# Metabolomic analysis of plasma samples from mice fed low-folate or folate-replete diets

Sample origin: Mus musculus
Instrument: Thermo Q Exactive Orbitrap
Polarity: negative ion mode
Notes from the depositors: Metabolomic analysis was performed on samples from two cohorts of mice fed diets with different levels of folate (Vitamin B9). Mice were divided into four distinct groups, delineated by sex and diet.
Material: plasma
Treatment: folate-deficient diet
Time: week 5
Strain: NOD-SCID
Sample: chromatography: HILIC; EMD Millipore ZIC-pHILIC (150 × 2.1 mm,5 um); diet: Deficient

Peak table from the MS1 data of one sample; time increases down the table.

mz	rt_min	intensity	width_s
407.282	1.84	3.6e5	10
496.277	1.84	3.3e5	18
873.610	1.84	3.1e5	29
482.240	1.84	3.0e5	16
485.267	1.84	2.2e5	23
207.140	1.84	1.6e5	17
221.086	1.86	4.6e5	8
269.140	1.86	3.6e5	10
523.361	1.86	3.6e5	11
305.050	1.86	3.4e5	7
193.091	1.86	3.3e5	6
579.315	1.86	2.5e5	14
263.165	1.86	1.8e5	8
568.329	1.86	1.8e5	18
568.365	1.86	1.8e5	16
489.227	1.86	1.7e5	11
252.161	1.88	4.5e5	10
608.359	1.88	3.8e5	26
930.587	1.88	3.0e5	11
952.576	1.88	3.0e5	13
251.130	1.88	3.0e5	9
449.329	1.88	2.9e5	14
507.254	1.88	2.9e5	20
540.332	1.88	2.8e5	22
502.295	1.88	2.6e5	7
884.543	1.88	2.5e5	13
125.001	1.88	2.3e5	21
315.255	1.88	2.2e5	7
240.161	1.88	2.1e5	6
611.380	1.88	2.0e5	10
567.331	1.88	2.0e5	11
181.124	1.88	2.0e5	16
227.166	1.88	2.0e5	10
217.804	1.88	1.2e5	5
602.312	1.90	4.8e5	18
479.299	1.90	3.7e5	22
337.239	1.90	3.6e5	18
484.259	1.90	3.4e5	20
419.258	1.90	3.2e5	21
550.316	1.90	3.1e5	24
503.301	1.90	2.4e5	18
335.224	1.90	2.3e5	16
287.223	1.90	1.9e5	7
78.959	1.90	1.8e5	24
249.151	1.90	1.8e5	8
78.958	1.90	1.8e5	21
942.592	1.90	1.7e5	11
236.106	1.90	1.6e5	23
423.253	1.90	1.5e5	18
918.589	1.90	1.4e5	7
211.135	1.91	3.9e5	13
490.295	1.91	2.8e5	24
489.283	1.91	1.9e5	14
163.124	1.91	1.7e5	8
351.219	1.91	1.6e5	18
520.342	1.93	4.8e5	24
904.575	1.93	4.2e5	14
226.182	1.93	3.4e5	17
149.010	1.93	2.3e5	10
270.172	1.93	2.3e5	8
528.295	1.93	2.2e5	17
976.575	1.93	1.9e5	10
327.255	1.93	1.8e5	9
542.347	1.93	1.7e5	13
262.146	1.93	1.7e5	6
492.311	1.95	3.8e5	28
542.309	1.95	3.0e5	14
431.220	1.95	2.7e5	22
149.098	1.95	2.2e5	11
201.150	1.95	1.5e5	15
139.084	1.95	1.1e5	11
488.279	1.97	5.0e5	26
559.337	1.97	4.5e5	23
519.330	1.97	4.1e5	18
224.130	1.97	3.8e5	9
121.102	1.97	3.2e5	6
365.141	1.97	2.5e5	11
156.116	1.97	2.1e5	9
201.114	1.97	1.6e5	17
725.515	1.97	1.4e5	15
275.188	1.97	1.2e5	5
767.548	1.97	1.1e5	10
407.221	1.99	4.6e5	18
162.116	1.99	4.3e5	7
339.689	1.99	4.1e5	17
555.316	1.99	3.8e5	24
231.161	1.99	2.7e5	8
147.118	1.99	1.9e5	8
168.116	1.99	1.7e5	13
238.073	1.99	1.6e5	7
357.175	1.99	1.5e5	8
355.250	1.99	1.4e5	15
494.266	1.99	1.1e5	7
222.114	2.01	5.2e5	8
321.208	2.01	2.8e5	8
256.192	2.01	2.5e5	8
177.093	2.01	2.5e5	8
323.224	2.01	2.3e5	11
203.129	2.01	2.2e5	8
381.205	2.01	2.0e5	22
512.269	2.01	1.6e5	13
832.576	2.01	1.5e5	23
290.144	2.01	1.3e5	6
187.089	2.03	5.2e5	12
277.146	2.03	1.8e5	17
323.162	2.03	1.8e5	7
989.665	2.03	1.6e5	14
125.900	2.03	1.5e5	8
333.208	2.03	1.5e5	21
79.957	2.03	1.4e5	46
341.234	2.03	1.4e5	12
931.592	2.03	1.3e5	9
281.268	2.05	3.6e5	8
238.109	2.05	2.7e5	237
163.077	2.05	2.6e5	7
321.193	2.05	1.7e5	7
158.119	2.05	1.6e5	7
123.057	2.05	1.5e5	310
408.225	2.05	1.0e5	8
723.500	2.05	9.1e4	9
187.098	2.07	3.5e5	6
160.066	2.07	2.7e5	12
345.208	2.07	2.7e5	13
384.186	2.07	2.1e5	8
229.145	2.07	1.6e5	20
197.119	2.07	8.7e4	12
154.100	2.09	4.3e5	8
225.150	2.09	2.4e5	13
243.174	2.09	1.7e5	5
299.224	2.09	1.4e5	8
794.560	2.09	1.2e5	17
292.128	2.09	1.0e5	8
583.259	2.11	3.6e5	12
425.232	2.11	2.5e5	14
405.266	2.11	2.2e5	12
145.124	2.11	1.0e5	9
721.485	2.11	1.0e5	16
305.144	2.13	5.1e5	7
297.208	2.13	4.9e5	9
668.402	2.13	3.8e5	9
415.199	2.13	3.1e5	8
307.192	2.13	2.9e5	12
239.141	2.13	2.0e5	233
209.130	2.13	1.3e5	7
323.188	2.13	1.0e5	9
331.160	2.13	9.3e4	7
358.170	2.15	4.6e5	7
142.100	2.15	4.5e5	7
148.100	2.15	3.2e5	8
245.140	2.15	2.5e5	6
147.093	2.15	2.1e5	7
153.092	2.15	1.4e5	15
263.202	2.15	1.2e5	8
279.136	2.15	1.2e5	5
331.193	2.15	1.1e5	9
301.203	2.15	7.4e4	5
173.119	2.16	4.7e5	7
246.114	2.16	2.6e5	5
212.130	2.16	2.2e5	5
344.209	2.16	2.1e5	8
186.114	2.16	1.9e5	7
169.088	2.16	1.9e5	13
313.203	2.16	1.3e5	9
353.235	2.16	1.3e5	13
489.323	2.16	1.2e5	5
211.098	2.16	7.2e4	16
271.192	2.18	5.2e5	5
237.187	2.18	5.0e5	7
188.039	2.18	4.9e5	5
185.028	2.18	4.6e5	10
297.172	2.18	4.4e5	6
263.150	2.18	4.3e5	6
365.235	2.18	4.3e5	6
183.103	2.18	4.0e5	6
256.156	2.18	3.8e5	6
99.009	2.18	3.5e5	5
380.259	2.18	3.5e5	7
311.187	2.18	2.7e5	6
909.470	2.18	2.6e5	5
295.156	2.18	2.6e5	8
140.085	2.18	2.6e5	5
141.594	2.18	2.5e5	3
273.171	2.18	2.5e5	7
376.227	2.18	2.4e5	7
145.087	2.18	2.4e5	6
295.123	2.18	2.3e5	6
299.187	2.18	2.2e5	12
189.114	2.18	2.1e5	7
552.247	2.18	1.9e5	7
207.013	2.18	1.9e5	10
325.203	2.18	1.7e5	12
327.219	2.18	1.7e5	13
347.154	2.18	1.7e5	21
219.124	2.18	1.7e5	6
154.088	2.18	1.5e5	13
216.125	2.18	1.4e5	5
227.087	2.18	1.3e5	7
199.098	2.18	1.3e5	16
196.098	2.18	1.2e5	8
271.156	2.18	1.2e5	16
339.219	2.18	1.1e5	5
322.142	2.18	1.1e5	6
181.088	2.18	1.1e5	10
244.157	2.18	9.7e4	6
236.093	2.20	5.1e5	9
242.141	2.20	4.1e5	7
127.077	2.20	3.8e5	6
258.172	2.20	3.7e5	13
134.085	2.20	3.6e5	6
163.077	2.20	3.1e5	6
429.178	2.20	2.9e5	6
267.124	2.20	2.9e5	5
246.099	2.20	2.8e5	3
279.161	2.20	2.8e5	5
277.112	2.20	2.8e5	6
149.061	2.20	2.7e5	6
237.134	2.20	2.5e5	6
163.040	2.20	2.5e5	14
337.134	2.20	2.5e5	7
443.157	2.20	2.0e5	5
491.339	2.20	2.0e5	7
285.171	2.20	1.8e5	5
279.128	2.20	1.7e5	7
393.266	2.20	1.6e5	12
246.208	2.20	1.5e5	9
214.085	2.20	1.5e5	7
227.130	2.20	1.4e5	16
185.082	2.20	1.3e5	29
363.219	2.20	1.3e5	15
427.257	2.20	1.3e5	7
166.052	2.20	1.2e5	22
315.182	2.20	1.2e5	5
91.055	2.20	1.1e5	9
181.018	2.20	8.6e4	10
243.161	2.22	4.5e5	8
321.148	2.22	4.0e5	10
171.050	2.22	3.6e5	8
341.198	2.22	1.0e5	10
261.135	2.22	9.8e4	8
797.448	2.24	9.1e4	7
328.123	2.24	7.2e4	10
559.475	2.24	7.0e4	13
98.398	2.24	6.0e4	13
202.109	2.26	3.1e5	17
113.061	2.26	6.7e4	32
673.485	2.26	6.2e4	33
654.305	2.26	5.3e4	12
182.046	2.28	2.1e5	13
164.072	2.28	1.6e5	20
133.087	2.28	8.2e4	20
254.104	2.28	3.9e4	118
242.050	2.30	1.9e5	14
138.056	2.30	5.9e4	13
129.018	2.30	4.8e4	14
125.900	2.32	1.9e5	102
146.025	2.32	1.3e5	21
129.052	2.32	9.5e4	12
152.036	2.32	7.0e4	210
310.130	2.32	5.1e4	38
261.150	2.34	6.2e4	55
746.516	2.34	6.0e4	7
792.546	2.34	6.0e4	43
484.307	2.34	4.1e4	11
199.008	2.36	1.3e5	16
232.024	2.36	1.3e5	15
155.072	2.36	6.9e4	32
122.073	2.36	4.9e4	6
143.916	2.36	4.7e4	46
172.982	2.38	1.0e5	13
213.964	2.38	4.9e4	8
790.544	2.38	3.7e4	8
91.030	2.40	4.4e4	85
131.072	2.42	2.9e5	6
203.003	2.42	1.3e5	11
128.072	2.42	5.5e4	39
201.077	2.44	6.4e4	102
758.575	2.44	4.0e4	16
93.035	2.46	2.9e5	15
137.025	2.46	1.7e5	15
149.001	2.46	1.5e5	15
93.621	2.46	5.3e4	53
795.564	2.46	3.9e4	28
173.991	2.47	1.7e5	13
167.083	2.47	7.5e4	18
125.061	2.47	5.9e4	31
616.474	2.47	3.6e4	23
136.017	2.49	7.6e4	13
224.023	2.49	7.3e4	26
873.676	2.49	4.9e4	23
173.052	2.49	4.6e4	11
241.977	2.49	3.8e4	9
130.088	2.51	1.6e5	33
227.998	2.51	1.5e5	14
750.551	2.51	3.8e4	32
188.003	2.53	7.2e4	14
850.614	2.53	4.6e4	19
386.183	2.53	3.5e4	13
277.076	2.55	6.1e4	32
92.984	2.55	5.5e4	28
203.093	2.55	4.9e4	18
93.002	2.55	4.6e4	21
269.104	2.55	4.6e4	54
93.019	2.55	4.3e4	21
171.013	2.57	1.1e5	16
187.062	2.57	1.1e5	28
180.034	2.57	4.5e4	14
746.517	2.57	3.9e4	78
167.002	2.59	9.7e4	11
235.122	2.59	6.2e4	109
212.003	2.59	6.0e4	8
92.022	2.59	5.8e4	34
165.056	2.61	3.3e5	21
203.076	2.61	1.8e5	32
74.991	2.61	1.0e5	23
147.046	2.61	5.0e4	28
152.072	2.61	4.0e4	18
107.050	2.61	3.7e4	20
202.019	2.63	1.0e5	13
498.291	2.63	4.6e4	12
249.023	2.65	3.8e5	13
220.066	2.65	8.0e4	29
132.075	2.65	5.3e4	26
150.056	2.65	4.4e4	26
213.044	2.67	1.3e5	19
116.929	2.67	1.2e5	70
291.125	2.67	4.1e4	9
743.547	2.67	3.8e4	15
253.018	2.69	4.0e5	12
143.072	2.69	1.3e5	80
181.992	2.69	1.0e5	11
203.083	2.71	7.7e4	19
192.064	2.71	4.6e4	9
219.172	2.71	4.3e4	9
211.135	2.71	3.8e4	72
139.077	2.71	3.6e4	26
143.035	2.75	4.1e5	32
74.025	2.75	1.1e5	32
167.837	2.75	6.6e4	32
148.041	2.75	6.4e4	14
248.006	2.75	6.1e4	12
169.834	2.75	5.7e4	31
233.094	2.75	3.7e4	15
158.083	2.77	3.8e5	32
193.070	2.77	3.0e5	29
194.943	2.77	4.5e4	8
173.987	2.79	1.2e5	12
241.120	2.79	1.0e5	41
183.078	2.81	1.0e5	17
366.033	2.81	6.0e4	28
194.906	2.83	1.6e5	90
226.018	2.83	5.1e4	12
165.067	2.83	3.7e4	20
112.041	2.85	2.6e5	33
205.109	2.87	5.1e4	39
178.966	2.89	7.1e4	11
127.052	2.89	3.5e4	176
233.104	2.91	9.0e4	40
194.050	2.93	7.1e4	15
173.073	2.93	5.3e4	37
619.304	2.93	4.0e4	38
444.164	2.93	3.9e4	11
279.996	2.95	3.9e5	11
249.089	2.95	1.2e5	22
215.998	2.95	7.0e4	12
376.038	2.95	6.1e4	25
491.339	2.95	4.8e4	33
141.056	2.95	3.9e4	144
183.034	2.97	1.0e5	17
400.199	2.97	6.1e4	18
147.067	2.97	4.3e4	24
134.062	2.99	1.3e5	17
275.097	2.99	1.1e5	27
98.949	2.99	5.8e4	8
241.956	2.99	5.4e4	19
91.055	2.99	5.1e4	20
341.125	2.99	4.7e4	28
121.041	3.00	2.6e5	12
156.067	3.00	1.3e5	28
462.247	3.00	4.5e4	30
277.060	3.00	4.3e4	15
328.124	3.00	4.2e4	12
188.093	3.02	1.5e5	25
241.084	3.02	8.5e4	13
224.093	3.02	5.7e4	41
337.040	3.02	5.6e4	18
273.092	3.02	5.4e4	31
545.295	3.02	3.7e4	28
244.029	3.04	1.2e5	12
342.114	3.04	6.5e4	33
148.044	3.04	5.1e4	19
352.017	3.04	4.5e4	17
144.046	3.06	2.3e5	21
142.051	3.06	7.9e4	28
827.411	3.06	3.8e4	6
149.028	3.08	5.3e4	17
198.070	3.08	3.8e4	17
188.036	3.10	2.5e5	18
201.114	3.10	1.6e5	25
192.982	3.10	5.0e4	11
275.105	3.10	4.1e4	21
